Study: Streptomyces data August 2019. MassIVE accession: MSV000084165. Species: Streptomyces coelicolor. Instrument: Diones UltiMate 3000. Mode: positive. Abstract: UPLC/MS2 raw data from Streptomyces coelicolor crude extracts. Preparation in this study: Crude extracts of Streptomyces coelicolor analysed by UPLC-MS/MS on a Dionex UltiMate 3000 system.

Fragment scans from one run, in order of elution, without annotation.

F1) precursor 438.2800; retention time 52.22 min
strong (>30%): 420.2661 438.2755
medium (5-30%): 377.2205
weak (<5%): 51.9335 154.8106 304.8268 306.1607 359.2125 385.7082

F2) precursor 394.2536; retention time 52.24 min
strong (>30%): 377.2222
medium (5-30%): 269.1535 349.2274 359.2114 394.2488

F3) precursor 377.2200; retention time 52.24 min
strong (>30%): 269.1536 377.2223
medium (5-30%): 161.0712 349.2281 359.2123
weak (<5%): 135.0555 147.0554 239.0811 241.1591 287.1631 309.1611 332.1999 342.1844 360.1959

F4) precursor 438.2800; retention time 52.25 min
strong (>30%): 420.2653 438.2773
medium (5-30%): 377.2213
weak (<5%): 55.9076 124.8556 160.9072 215.2363 307.3586 389.6733 402.2579

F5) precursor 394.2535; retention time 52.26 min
strong (>30%): 377.2222
medium (5-30%): 269.1536 394.2484
weak (<5%): 349.2273 359.2116

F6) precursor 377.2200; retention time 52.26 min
strong (>30%): 269.1537 377.2222
medium (5-30%): 161.0712 349.2278 359.2114
weak (<5%): 68.0503 135.0555 147.0555 239.0825 241.1594 258.1855 287.1645 296.1507 309.1607

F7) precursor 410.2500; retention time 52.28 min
strong (>30%): 170.0712 392.2338 410.2442
medium (5-30%): 175.0868 393.2170
weak (<5%): 57.0346 58.9225 64.9296 73.0347 191.0717 239.0701 299.8293 378.2496

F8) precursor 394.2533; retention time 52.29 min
strong (>30%): 377.2223
medium (5-30%): 269.1536 349.2274 359.2116 394.2488

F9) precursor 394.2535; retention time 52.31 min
strong (>30%): 377.2222 394.2488
medium (5-30%): 269.1537 349.2274 359.2112

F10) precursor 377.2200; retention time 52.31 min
strong (>30%): 377.2220
medium (5-30%): 161.0711 269.1536 349.2272 359.2105
weak (<5%): 135.0554 147.0553 241.1585 287.1639 304.1588 309.1598 310.1805 332.2000 360.1960

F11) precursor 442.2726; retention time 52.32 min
strong (>30%): 175.0867 177.0659 219.0765 247.2173
medium (5-30%): 187.0500 206.1898 248.2019 275.2136 364.2375 375.2295 392.2347 410.2433 424.2613 442.2713

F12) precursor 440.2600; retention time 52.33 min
strong (>30%): 175.0865 177.0660 201.0663 219.0763
medium (5-30%): 187.0505 391.2015 407.2286 408.2251 422.2438 440.2557
weak (<5%): 85.8934 145.1724 198.1975 419.6901

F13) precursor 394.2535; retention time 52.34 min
strong (>30%): 377.2223 394.2488
medium (5-30%): 269.1536 349.2273 359.2118
weak (<5%): 161.0709 162.0666

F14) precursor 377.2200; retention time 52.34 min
strong (>30%): 269.1537 377.2222
medium (5-30%): 147.0554 161.0711 349.2271 359.2117
weak (<5%): 135.0556 239.0819 241.1596 258.1857 282.1836 287.1658 304.1562 360.1958

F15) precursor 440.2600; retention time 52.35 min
strong (>30%): 175.0867 177.0660 201.0657 219.0769
medium (5-30%): 187.0506 218.0928 407.2287 408.2256 422.2443 432.7863 440.2565
weak (<5%): 98.9128 176.0707 302.9987

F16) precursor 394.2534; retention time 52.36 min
strong (>30%): 377.2222 394.2489
medium (5-30%): 162.0662 269.1536 349.2277 359.2115
weak (<5%): 161.0710

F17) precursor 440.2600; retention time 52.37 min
strong (>30%): 175.0869 177.0659 201.0657 219.0770
medium (5-30%): 176.0713 187.0507 407.2303 408.2285 422.2445 440.2551
weak (<5%): 111.1304

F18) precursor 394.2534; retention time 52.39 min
strong (>30%): 377.2223 394.2488
medium (5-30%): 162.0663 269.1538
weak (<5%): 161.0710 349.2271 359.2122

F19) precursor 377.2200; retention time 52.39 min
strong (>30%): 269.1535 377.2220
medium (5-30%): 147.0556 161.0707 239.0813 349.2274 359.2115
weak (<5%): 68.0505 135.0548 148.0627 241.1595 282.1865 310.1768 360.1967

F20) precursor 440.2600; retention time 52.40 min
strong (>30%): 175.0866 177.0659 201.0658 219.0763
medium (5-30%): 187.0503 218.0927 282.0029 407.2296 418.1121 422.2448 440.2584
weak (<5%): 69.9925 156.9167 387.0233

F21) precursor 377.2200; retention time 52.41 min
strong (>30%): 269.1537 377.2224
medium (5-30%): 349.2274 359.2120
weak (<5%): 135.0555 147.0551 161.0711 237.7594 239.0810 241.1598 331.2169 332.1990

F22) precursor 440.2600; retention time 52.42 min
strong (>30%): 175.0868 177.0660 201.0661 219.0766 422.2443 440.2546
medium (5-30%): 187.0512 218.0933 263.0606 407.2290 408.2272

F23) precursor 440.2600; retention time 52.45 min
strong (>30%): 175.0867 177.0659 201.0656 219.0760 422.2451
medium (5-30%): 187.0507 218.0915 407.2314 408.2239

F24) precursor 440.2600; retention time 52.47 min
strong (>30%): 175.0870 177.0659 201.0658 219.0768 422.2452 440.2545
medium (5-30%): 176.0703 187.0505 218.0928 390.2183 408.2288

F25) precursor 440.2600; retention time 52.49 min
strong (>30%): 175.0869 177.0661 201.0652 219.0763 422.2437
medium (5-30%): 82.0847 134.8453 160.9400 161.0717 187.0512 408.2284 432.9848

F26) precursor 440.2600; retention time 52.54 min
strong (>30%): 175.0869 177.0663 201.0658 219.0765 422.2430 440.2549
medium (5-30%): 187.0501 263.0763 287.0992 390.2171
weak (<5%): 50.0171

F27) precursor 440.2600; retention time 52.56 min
strong (>30%): 175.0866 177.0660 201.0658 219.0768 422.2410
medium (5-30%): 92.0477 187.0506 203.0786 276.0882 408.2274

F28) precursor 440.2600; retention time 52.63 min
strong (>30%): 175.0867 177.0661 201.0656 219.0765
medium (5-30%): 187.0504 322.3597 391.6903 408.2258 422.2448

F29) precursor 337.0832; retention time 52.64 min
strong (>30%): 295.0714 323.0659
medium (5-30%): 84.0817 337.0814
weak (<5%): 107.8846 205.0740 249.0674 272.8783 277.0624

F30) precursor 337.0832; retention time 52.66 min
strong (>30%): 295.0716 323.0661
medium (5-30%): 84.0816
weak (<5%): 156.0835 211.1040 249.0650 311.1248 337.0811

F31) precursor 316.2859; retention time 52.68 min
strong (>30%): 87.0449 256.2636 316.2845
weak (<5%): 73.0049 109.9514 230.2491

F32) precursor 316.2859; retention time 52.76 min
strong (>30%): 87.0448 256.2631 316.2844
medium (5-30%): 230.2487
weak (<5%): 64.0939 142.9662

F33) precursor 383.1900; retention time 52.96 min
strong (>30%): 315.1239 383.1867
medium (5-30%): 365.2436
weak (<5%): 69.0709 74.1025 246.2515 263.7722 300.1017 314.1164 327.1252

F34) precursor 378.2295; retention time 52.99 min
strong (>30%): 286.2175 304.2270 314.2110 332.2223 360.2171 378.2242
medium (5-30%): 102.0730 191.8128 197.2412 241.1378 288.2328 316.2272 316.3232 342.2044

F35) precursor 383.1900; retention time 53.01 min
strong (>30%): 315.1238 383.1867
medium (5-30%): 365.2433
weak (<5%): 69.0708 99.0871 147.0554 168.8645 313.1105 314.1165 368.1658

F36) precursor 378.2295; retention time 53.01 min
strong (>30%): 304.2277 314.2109 332.2221 360.2172 378.2248
medium (5-30%): 286.2163 288.2314 316.2277 342.2055
weak (<5%): 70.0146 94.9539 118.0680 235.0743

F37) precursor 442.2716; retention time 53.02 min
strong (>30%): 175.0867 177.0659 219.0766 424.2599 442.2708
medium (5-30%): 176.0708 187.0502 201.0658 224.2010 247.2171 364.2377 382.2480 407.2317 410.2435

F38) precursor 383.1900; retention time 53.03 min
strong (>30%): 315.1239 383.1866
medium (5-30%): 365.2415
weak (<5%): 62.8985 69.0709 123.1458 123.8321 176.9140 288.3530 308.3773 314.1166 327.1252 368.1625

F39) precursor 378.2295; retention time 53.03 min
strong (>30%): 304.2272 314.2112 332.2217 360.2166 378.2243
medium (5-30%): 169.0089 286.2159 316.2267 342.2036
weak (<5%): 75.8954 109.9219 116.1520 225.2512 330.0128

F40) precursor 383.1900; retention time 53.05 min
strong (>30%): 383.1864
medium (5-30%): 315.1240
weak (<5%): 63.0103 69.0709 231.8880 299.0917 300.0973 313.1092 314.1163 327.1205 353.1377 365.2428 368.1609

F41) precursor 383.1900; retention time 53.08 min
strong (>30%): 315.1241 383.1865
weak (<5%): 69.0707 221.1074 238.8175 300.1019 303.0468 314.1161 327.1230 353.1393 365.2439 368.1621

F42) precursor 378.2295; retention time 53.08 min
strong (>30%): 286.2176 304.2271 314.2126 332.2230 360.2171
medium (5-30%): 160.0546 276.7206 288.2329 316.2271 342.2061

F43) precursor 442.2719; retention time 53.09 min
strong (>30%): 175.0867 177.0659 219.0764 424.2594 442.2709
medium (5-30%): 176.0707 187.0506 201.0663 224.2007 247.2171 382.2482 396.2643 407.2339 410.2433

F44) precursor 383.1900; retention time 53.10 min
strong (>30%): 315.1242 383.1865
medium (5-30%): 365.2420
weak (<5%): 69.0709 221.1063 300.1017 314.1157 327.1257 353.1402 368.1608

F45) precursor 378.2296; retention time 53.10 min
strong (>30%): 304.2272 314.2104 332.2220 360.2178
medium (5-30%): 68.9286 102.9593 175.1138 209.9252 286.2175 302.3730 316.2285

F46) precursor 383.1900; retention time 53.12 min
strong (>30%): 315.1236 383.1864
medium (5-30%): 69.0709
weak (<5%): 299.0923 300.0994 314.1154 327.1250 353.1393 365.2429 368.1623

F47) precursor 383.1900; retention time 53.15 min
strong (>30%): 315.1241 383.1865
weak (<5%): 69.0709 221.1092 299.0933 300.1002 309.3095 314.1153 315.0870 327.1216 353.1385 365.2414 368.1629

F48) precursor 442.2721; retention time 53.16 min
strong (>30%): 175.0868 177.0659 219.0765 424.2599 442.2710
medium (5-30%): 92.0501 176.0706 187.0503 201.0663 224.2007 234.1861 247.2172 407.2318 410.2437

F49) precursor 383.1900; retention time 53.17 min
strong (>30%): 315.1241 383.1865
medium (5-30%): 314.1149
weak (<5%): 69.0710 299.0926 300.1013 327.1276 353.1399 365.2408 368.1634

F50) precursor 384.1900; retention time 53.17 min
strong (>30%): 384.1897
medium (5-30%): 315.1234 316.1273
weak (<5%): 69.0710 217.8507

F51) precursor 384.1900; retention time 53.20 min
strong (>30%): 384.1895
medium (5-30%): 315.1218 316.1268
weak (<5%): 69.0710 71.9996 299.8557 361.3463 364.1173

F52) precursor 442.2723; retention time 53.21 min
strong (>30%): 175.0868 177.0660 219.0766 424.2602 442.2706
medium (5-30%): 176.0712 187.0504 196.2066 201.0658 224.2009 382.2488 396.2642 407.2313 410.2440

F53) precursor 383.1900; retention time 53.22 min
strong (>30%): 383.1866
medium (5-30%): 314.1156 315.1240
weak (<5%): 69.0709 148.0636 221.1073 300.1015 313.1085 327.1233 353.1408 365.2420 368.1631

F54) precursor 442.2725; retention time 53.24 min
strong (>30%): 175.0867 177.0660 219.0766 424.2595 442.2705
medium (5-30%): 176.0710 187.0504 201.0663 224.2010 234.1859 382.2478 396.2666 407.2328 410.2439

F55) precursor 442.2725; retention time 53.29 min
strong (>30%): 175.0868 177.0659 219.0766 424.2596 442.2712
medium (5-30%): 176.0706 187.0506 201.0660 224.2009 379.2370 382.2503 396.2642 407.2339 410.2443

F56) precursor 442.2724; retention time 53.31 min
strong (>30%): 175.0867 177.0660 219.0766 424.2597 442.2708
medium (5-30%): 176.0705 187.0506 201.0659 224.2010 234.1860 379.2381 396.2644 407.2328 410.2453

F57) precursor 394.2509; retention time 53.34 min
strong (>30%): 376.2382 394.2489
medium (5-30%): 309.1955 377.2209 380.2330
weak (<5%): 162.0665 359.2123 366.2536

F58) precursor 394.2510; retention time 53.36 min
strong (>30%): 376.2382 394.2490
medium (5-30%): 309.1965 377.2219 380.2333
weak (<5%): 162.0660 366.2549

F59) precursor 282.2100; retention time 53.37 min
strong (>30%): 236.2008 264.1956
medium (5-30%): 96.0451 124.0395
weak (<5%): 54.0475 55.8938 95.0864 102.9435 116.0783 142.9924 196.8339

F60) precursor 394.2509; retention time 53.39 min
strong (>30%): 376.2382 394.2491
medium (5-30%): 309.1955 380.2336
weak (<5%): 162.0667 348.2438 366.2548 377.2210

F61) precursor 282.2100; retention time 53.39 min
strong (>30%): 236.2009 264.1959
medium (5-30%): 124.0395 254.2120
weak (<5%): 61.8946 67.0550 96.0449 135.1183 138.0921 179.8236

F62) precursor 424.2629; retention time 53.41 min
strong (>30%): 392.2333 424.2598
medium (5-30%): 92.0502 301.1907 316.1907 375.2066 406.2492
weak (<5%): 262.1805 300.1958 325.1915 347.2116 364.2389 378.2536 407.2330

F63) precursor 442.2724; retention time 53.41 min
strong (>30%): 175.0868 177.0659 219.0766 424.2601 442.2705
medium (5-30%): 92.0503 161.0712 176.0702 187.0503 201.0657 224.2007 379.2374 407.2327 410.2424

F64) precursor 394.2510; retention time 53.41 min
strong (>30%): 376.2382 394.2489
medium (5-30%): 309.1964 380.2332
weak (<5%): 162.0665 348.2430 366.2549 377.2220

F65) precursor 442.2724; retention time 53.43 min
strong (>30%): 175.0865 177.0660 219.0766 424.2600 442.2706
medium (5-30%): 92.0505 176.0709 187.0503 201.0657 224.2004 234.1865 396.2664 407.2325 410.2443

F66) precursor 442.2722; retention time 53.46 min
strong (>30%): 175.0867 177.0659 219.0765 424.2599 442.2713
medium (5-30%): 176.0710 187.0505 201.0660 222.1855 224.2013 382.2485 396.2641 407.2336 410.2443

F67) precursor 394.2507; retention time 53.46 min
strong (>30%): 376.2382 394.2489
medium (5-30%): 309.1961 380.2333
weak (<5%): 162.0661 348.2425 359.2099 366.2535 377.2209

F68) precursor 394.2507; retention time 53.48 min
strong (>30%): 376.2380 394.2487
medium (5-30%): 309.1961 380.2334
weak (<5%): 366.2539 377.2211

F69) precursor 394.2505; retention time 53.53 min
strong (>30%): 376.2379 394.2485
medium (5-30%): 309.1964 380.2328
weak (<5%): 366.2546 377.2226

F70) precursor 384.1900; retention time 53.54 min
strong (>30%): 384.1896
medium (5-30%): 315.1225 316.1266
weak (<5%): 69.0708 369.1664

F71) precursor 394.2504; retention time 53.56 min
strong (>30%): 376.2381 394.2487
medium (5-30%): 309.1958 380.2327
weak (<5%): 377.2217

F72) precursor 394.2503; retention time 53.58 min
strong (>30%): 376.2381 394.2487
medium (5-30%): 309.1967 380.2333
weak (<5%): 377.2237

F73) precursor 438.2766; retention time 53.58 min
strong (>30%): 420.2649
medium (5-30%): 389.2220 438.2809

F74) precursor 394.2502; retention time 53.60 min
strong (>30%): 376.2381 394.2485
medium (5-30%): 309.1956 380.2328
weak (<5%): 366.2530 377.2214

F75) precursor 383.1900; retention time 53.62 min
strong (>30%): 315.1239 383.1864
weak (<5%): 69.0709 147.0551 299.0937 300.1010 313.1106 314.1161 327.1245 353.1409 368.1646

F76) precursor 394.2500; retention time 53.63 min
strong (>30%): 376.2380 394.2487
medium (5-30%): 309.1958 380.2325
weak (<5%): 348.2445 377.2219

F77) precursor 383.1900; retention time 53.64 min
strong (>30%): 315.1239 383.1865
weak (<5%): 69.0708 221.1089 299.0946 300.1017 314.1165 327.1235 353.1391 365.2479 368.1634

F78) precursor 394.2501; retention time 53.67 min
strong (>30%): 376.2379 394.2487
medium (5-30%): 309.1958 380.2332
weak (<5%): 348.2437 377.2231

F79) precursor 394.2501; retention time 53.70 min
strong (>30%): 376.2381 394.2486
medium (5-30%): 309.1952 377.2219 380.2332
weak (<5%): 366.2536

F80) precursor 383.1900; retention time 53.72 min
strong (>30%): 315.1239 383.1866
weak (<5%): 69.0708 300.1013 313.1082 314.1174 327.1237 353.1402 368.1619

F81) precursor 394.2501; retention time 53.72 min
strong (>30%): 376.2380 394.2488
medium (5-30%): 309.1974 377.2216 380.2326
weak (<5%): 366.2549

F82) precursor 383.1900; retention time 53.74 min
strong (>30%): 315.1238 383.1863
weak (<5%): 69.0707 210.1306 297.1128 299.0936 300.0977 313.1073 314.1161 315.1592 315.9423 327.1243 353.1393 368.1644

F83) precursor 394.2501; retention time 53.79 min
strong (>30%): 376.2381 394.2489
medium (5-30%): 309.1971 380.2332
weak (<5%): 377.2226

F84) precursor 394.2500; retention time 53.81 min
strong (>30%): 376.2383 394.2494
medium (5-30%): 309.1957 380.2332
weak (<5%): 377.2227

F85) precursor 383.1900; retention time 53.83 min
strong (>30%): 315.1237 383.1866
medium (5-30%): 314.1165
weak (<5%): 69.0709 154.9859 240.9315 299.0934 300.0996 345.7928

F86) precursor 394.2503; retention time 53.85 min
strong (>30%): 376.2384 394.2491
medium (5-30%): 309.1968 377.2217 380.2329

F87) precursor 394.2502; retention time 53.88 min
strong (>30%): 376.2382 394.2487
medium (5-30%): 309.1962 377.2219 380.2336

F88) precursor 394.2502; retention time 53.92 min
strong (>30%): 376.2382 394.2495
medium (5-30%): 309.1963 377.2217 380.2324

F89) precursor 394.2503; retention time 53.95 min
strong (>30%): 376.2382 394.2487
medium (5-30%): 309.1958 366.2549 380.2335
weak (<5%): 377.2221

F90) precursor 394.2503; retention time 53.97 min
strong (>30%): 376.2382 394.2491
medium (5-30%): 377.2240 380.2331
weak (<5%): 162.0670 366.2546 376.2865

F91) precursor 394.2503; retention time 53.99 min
strong (>30%): 376.2382 394.2490
medium (5-30%): 309.1960 377.2227 380.2326
weak (<5%): 162.0668 366.2543 390.1454
